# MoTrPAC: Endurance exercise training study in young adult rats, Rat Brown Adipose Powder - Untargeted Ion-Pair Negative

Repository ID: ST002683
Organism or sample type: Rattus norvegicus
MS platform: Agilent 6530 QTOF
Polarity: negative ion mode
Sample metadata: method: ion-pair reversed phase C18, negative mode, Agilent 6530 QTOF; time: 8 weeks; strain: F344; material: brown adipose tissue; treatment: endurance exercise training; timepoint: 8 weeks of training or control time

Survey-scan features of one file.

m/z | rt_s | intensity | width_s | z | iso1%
1140.011 | 860 | 2.9e3 | 36 | - | -
1162.016 | 860 | 2.8e3 | 10 | - | -
562.275 | 860 | 2.7e3 | 11 | - | -
1078.010 | 860 | 2.7e3 | 22 | - | -
1100.021 | 860 | 2.7e3 | 15 | - | -
1108.996 | 860 | 2.7e3 | 24 | 1 | 104
1166.011 | 860 | 2.6e3 | 32 | - | -
1078.996 | 860 | 2.6e3 | 28 | - | -
1022.003 | 860 | 2.6e3 | 33 | 1 | 99
977.997 | 860 | 2.5e3 | 17 | - | -
1058.994 | 860 | 2.3e3 | 30 | - | -
964.009 | 860 | 2.2e3 | 10 | - | -
329.195 | 860 | 2.2e3 | 4 | - | -
998.993 | 860 | 2.2e3 | 27 | - | -
972.235 | 861 | 4.0e3 | 8 | - | -
295.146 | 861 | 3.4e3 | 5 | - | -
1084.003 | 861 | 3.4e3 | 28 | - | -
1160.010 | 861 | 3.3e3 | 18 | - | -
1019.992 | 861 | 3.2e3 | 21 | - | -
1126.011 | 861 | 2.9e3 | 37 | - | -
1116.015 | 861 | 2.7e3 | 23 | - | -
1098.008 | 861 | 2.7e3 | 25 | - | -
1002.000 | 861 | 2.5e3 | 35 | - | -
1060.992 | 861 | 2.5e3 | 24 | - | -
1054.007 | 861 | 2.4e3 | 33 | - | -
1058.006 | 861 | 2.4e3 | 25 | - | -
744.926 | 862 | 4.2e3 | 5 | - | -
1150.014 | 862 | 3.2e3 | 36 | - | -
1176.012 | 862 | 3.0e3 | 28 | - | -
1086.009 | 862 | 3.0e3 | 34 | - | -
1137.000 | 862 | 2.9e3 | 12 | 1 | 108
1132.016 | 862 | 2.8e3 | 30 | - | -
1042.001 | 862 | 2.8e3 | 18 | - | -
1082.008 | 862 | 2.8e3 | 33 | - | -
1182.015 | 862 | 2.8e3 | 39 | 1 | 96
1190.017 | 862 | 2.6e3 | 36 | - | -
815.180 | 862 | 2.6e3 | 6 | - | -
1012.004 | 862 | 2.5e3 | 15 | - | -
498.276 | 862 | 2.4e3 | 25 | - | -
961.995 | 862 | 2.4e3 | 14 | - | -
966.994 | 862 | 2.2e3 | 27 | - | -
988.987 | 862 | 2.1e3 | 28 | - | -
927.998 | 862 | 2.1e3 | 14 | - | -
560.259 | 863 | 9.8e3 | 6 | 1 | 25
435.087 | 863 | 5.9e3 | 5 | - | -
520.061 | 863 | 5.6e3 | 5 | - | -
389.294 | 863 | 5.6e3 | 34 | 1 | 38
605.036 | 863 | 5.3e3 | 5 | - | -
572.290 | 863 | 5.2e3 | 36 | 1 | 56
472.312 | 863 | 4.6e3 | 10 | 1 | 38
774.983 | 863 | 3.9e3 | 5 | - | -
475.287 | 863 | 3.9e3 | 7 | - | -
690.010 | 863 | 3.6e3 | 4 | - | -
730.207 | 863 | 3.1e3 | 6 | - | -
1008.005 | 863 | 3.1e3 | 30 | - | -
859.965 | 863 | 3.0e3 | 7 | - | -
645.234 | 863 | 3.0e3 | 7 | - | -
269.202 | 863 | 3.0e3 | 7 | - | -
1080.004 | 863 | 3.0e3 | 33 | - | -
1148.014 | 863 | 2.9e3 | 15 | - | -
1003.997 | 863 | 2.9e3 | 32 | - | -
1120.009 | 863 | 2.8e3 | 33 | - | -
1030.001 | 863 | 2.7e3 | 33 | 1 | 90
1142.006 | 863 | 2.7e3 | 29 | - | -
840.191 | 863 | 2.6e3 | 4 | - | -
100.931 | 863 | 2.4e3 | 41 | - | -
998.005 | 863 | 2.3e3 | 33 | - | -
986.001 | 863 | 2.2e3 | 30 | - | -
972.004 | 863 | 2.1e3 | 22 | - | -
307.147 | 864 | 4.2e3 | 5 | - | -
1018.279 | 864 | 3.3e3 | 7 | - | -
1188.013 | 864 | 2.9e3 | 28 | - | -
1064.003 | 864 | 2.8e3 | 27 | 1 | 95
981.991 | 864 | 2.8e3 | 33 | - | -
1060.003 | 864 | 2.8e3 | 24 | - | -
1102.017 | 864 | 2.8e3 | 13 | - | -
1198.017 | 864 | 2.8e3 | 33 | - | -
1138.022 | 864 | 2.7e3 | 15 | - | -
773.432 | 864 | 2.7e3 | 5 | - | -
585.268 | 864 | 2.7e3 | 5 | - | -
995.996 | 864 | 2.6e3 | 24 | - | -
1122.010 | 864 | 2.6e3 | 27 | - | -
990.008 | 864 | 2.6e3 | 21 | - | -
1006.000 | 864 | 2.5e3 | 35 | - | -
1169.010 | 864 | 2.5e3 | 7 | - | -
929.991 | 864 | 2.4e3 | 22 | - | -
951.995 | 864 | 2.2e3 | 29 | - | -
397.125 | 864 | 2.1e3 | 4 | - | -
567.296 | 865 | 6.9e3 | 6 | 1 | 35
440.143 | 865 | 4.1e3 | 5 | - | -
1072.011 | 865 | 3.3e3 | 40 | - | -
1048.006 | 865 | 3.2e3 | 30 | - | -
1158.015 | 865 | 3.1e3 | 41 | - | -
1050.007 | 865 | 3.0e3 | 8 | - | -
1128.010 | 865 | 2.9e3 | 27 | - | -
1146.012 | 865 | 2.9e3 | 36 | - | -
1088.007 | 865 | 2.9e3 | 29 | - | -
1118.010 | 865 | 2.8e3 | 33 | - | -
1100.006 | 865 | 2.8e3 | 34 | - | -
1096.005 | 865 | 2.7e3 | 27 | - | -
